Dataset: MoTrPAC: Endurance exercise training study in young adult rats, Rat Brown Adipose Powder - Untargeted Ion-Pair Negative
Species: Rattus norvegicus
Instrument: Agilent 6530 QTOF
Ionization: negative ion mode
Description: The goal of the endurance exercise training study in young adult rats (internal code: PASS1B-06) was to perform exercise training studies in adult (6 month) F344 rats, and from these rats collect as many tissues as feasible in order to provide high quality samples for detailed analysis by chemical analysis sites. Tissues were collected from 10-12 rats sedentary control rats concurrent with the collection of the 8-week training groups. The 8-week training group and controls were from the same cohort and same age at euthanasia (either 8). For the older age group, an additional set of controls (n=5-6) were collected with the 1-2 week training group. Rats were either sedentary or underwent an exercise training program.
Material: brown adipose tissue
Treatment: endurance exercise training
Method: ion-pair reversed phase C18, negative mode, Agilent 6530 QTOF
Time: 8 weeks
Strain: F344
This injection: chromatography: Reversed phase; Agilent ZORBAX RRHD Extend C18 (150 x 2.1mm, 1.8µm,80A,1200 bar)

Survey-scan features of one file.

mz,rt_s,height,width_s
733.038,807,5.8e3,29
615.030,807,5.7e3,16
757.039,807,5.1e3,30
551.015,807,4.9e3,22
458.240,807,4.8e3,5
749.048,807,4.4e3,53
737.043,807,4.4e3,48
684.238,807,3.9e3,4
815.056,807,3.8e3,27
807.051,807,3.5e3,37
825.053,807,3.3e3,35
835.053,807,3.1e3,43
413.005,807,2.9e3,54
841.060,807,2.7e3,8
528.067,807,2.7e3,7
677.034,808,5.8e3,58
675.037,808,5.7e3,42
605.019,808,5.4e3,32
657.036,808,5.4e3,45
691.038,808,5.3e3,50
607.031,808,5.2e3,63
655.036,808,5.1e3,54
723.041,808,4.9e3,41
892.210,808,4.7e3,7
555.354,808,4.4e3,6
785.049,808,3.9e3,52
521.013,808,3.7e3,49
690.043,808,3.3e3,45
489.003,808,3.1e3,17
837.053,808,3.0e3,43
587.022,809,6.6e3,47
651.032,809,6.2e3,53
665.036,809,6.0e3,47
659.036,809,5.9e3,50
765.045,809,5.6e3,40
729.040,809,5.3e3,44
761.045,809,5.0e3,46
639.034,809,4.9e3,66
705.039,809,4.8e3,58
621.030,809,4.6e3,16
769.047,809,4.3e3,37
541.010,809,4.1e3,29
781.048,809,3.9e3,27
543.017,809,3.7e3,21
664.033,809,3.5e3,25
630.036,809,3.3e3,46
684.041,809,3.1e3,30
702.039,809,3.0e3,7
813.050,809,3.0e3,12
774.052,809,2.9e3,25
668.039,809,2.9e3,42
778.052,809,2.6e3,36
316.921,810,1.1e4,36
669.031,810,6.2e3,48
709.037,810,6.0e3,53
631.028,810,5.6e3,54
759.042,810,5.5e3,47
715.040,810,5.3e3,50
623.020,810,5.1e3,11
635.031,810,4.9e3,43
609.027,810,4.8e3,27
533.014,810,4.7e3,17
653.028,810,4.7e3,20
719.040,810,4.7e3,49
731.036,810,4.4e3,49
531.015,810,4.0e3,16
809.045,810,3.5e3,35
626.034,810,3.5e3,46
616.029,810,3.5e3,24
714.041,810,3.2e3,27
509.006,810,3.2e3,22
827.052,810,3.1e3,33
487.004,810,3.0e3,19
831.057,810,3.0e3,32
582.028,810,2.8e3,49
839.057,810,2.5e3,41
425.004,810,2.5e3,18
863.056,810,2.4e3,43
867.056,810,2.3e3,52
826.032,810,2.3e3,27
741.042,811,5.7e3,53
599.022,811,5.6e3,38
745.037,811,4.9e3,50
649.022,811,4.9e3,28
565.022,811,4.7e3,13
751.045,811,4.3e3,47
547.016,811,4.2e3,11
642.041,811,3.9e3,41
803.054,811,3.9e3,23
475.002,811,3.8e3,12
471.007,811,3.3e3,20
634.034,811,3.3e3,37
823.055,811,3.0e3,21
660.039,811,3.0e3,47
768.059,811,2.9e3,12
700.034,811,2.9e3,22
481.003,811,2.8e3,16
527.297,812,8.0e3,5
464.301,812,7.3e3,5
643.033,812,5.7e3,46
697.038,812,5.6e3,44
755.046,812,5.2e3,46
689.037,812,5.2e3,52
771.048,812,4.8e3,39
725.038,812,4.7e3,48
791.047,812,4.6e3,46
685.036,812,4.5e3,8
763.044,812,4.3e3,51
529.011,812,4.1e3,17
628.036,812,3.9e3,38
674.044,812,3.8e3,35
819.050,812,3.4e3,27
811.060,812,3.3e3,26
688.042,812,3.3e3,48
738.049,812,3.2e3,37
507.007,812,3.0e3,17
453.002,812,2.8e3,6
812.044,812,2.7e3,47
430.996,812,2.5e3,14
458.996,812,2.5e3,7
834.056,812,2.5e3,27
693.038,813,6.0e3,44
679.029,813,5.3e3,21
711.038,813,5.0e3,53
739.043,813,5.0e3,39
591.022,813,4.3e3,13
793.050,813,4.2e3,47
797.049,813,4.2e3,46
495.010,813,4.2e3,18
692.047,813,3.7e3,26
525.014,813,3.7e3,17
662.037,813,3.5e3,45
722.047,813,3.4e3,42
646.034,813,3.4e3,39
652.039,813,3.4e3,14
728.043,813,3.3e3,47
658.043,813,3.2e3,41
670.039,813,3.1e3,29
843.055,813,2.9e3,47
416.276,813,2.7e3,6
622.036,813,2.5e3,33
713.033,814,5.3e3,48
777.044,814,4.1e3,54
708.044,814,3.7e3,51
724.048,814,3.2e3,40
493.004,814,3.0e3,16
786.054,814,2.9e3,41
813.057,814,2.7e3,12
617.088,815,1.1e4,5
702.062,815,9.5e3,5
787.048,815,9.1e3,7
872.024,815,5.6e3,4
699.036,815,5.2e3,26
957.002,815,4.2e3,6
1041.977,815,3.5e3,5
513.008,815,3.3e3,17
736.051,815,2.9e3,45
845.061,815,2.8e3,35
772.050,815,2.8e3,43
748.056,815,2.7e3,37
1126.954,815,2.5e3,4
873.048,815,2.4e3,10
701.033,816,5.4e3,36
681.025,816,4.9e3,22
573.010,816,4.1e3,14
614.030,816,3.6e3,50
672.043,816,3.4e3,34
758.045,816,3.4e3,26
547.018,816,3.3e3,13
656.041,816,3.2e3,20
746.044,816,3.2e3,19
648.031,816,3.2e3,11
632.021,816,2.7e3,9
747.043,817,5.0e3,43
687.029,817,4.8e3,14
534.127,817,4.0e3,5
619.098,817,3.4e3,5
740.046,817,3.3e3,47
686.046,817,2.8e3,40
718.042,817,2.7e3,18
792.053,817,2.6e3,32
806.057,817,2.4e3,33
804.056,817,2.3e3,24
473.268,818,4.4e3,6
769.051,818,3.8e3,13
645.021,818,3.8e3,15
545.011,818,3.1e3,19
782.049,818,2.7e3,22
796.058,818,2.4e3,16
911.764,819,1.1e4,47
430.291,819,3.5e3,6
750.058,819,3.0e3,13
732.047,819,2.9e3,33
775.046,820,3.3e3,16
604.022,820,2.9e3,14
798.052,820,2.8e3,26
780.052,820,2.5e3,27
362.158,821,8.1e3,6
359.185,821,4.8e3,5
565.013,821,3.2e3,14
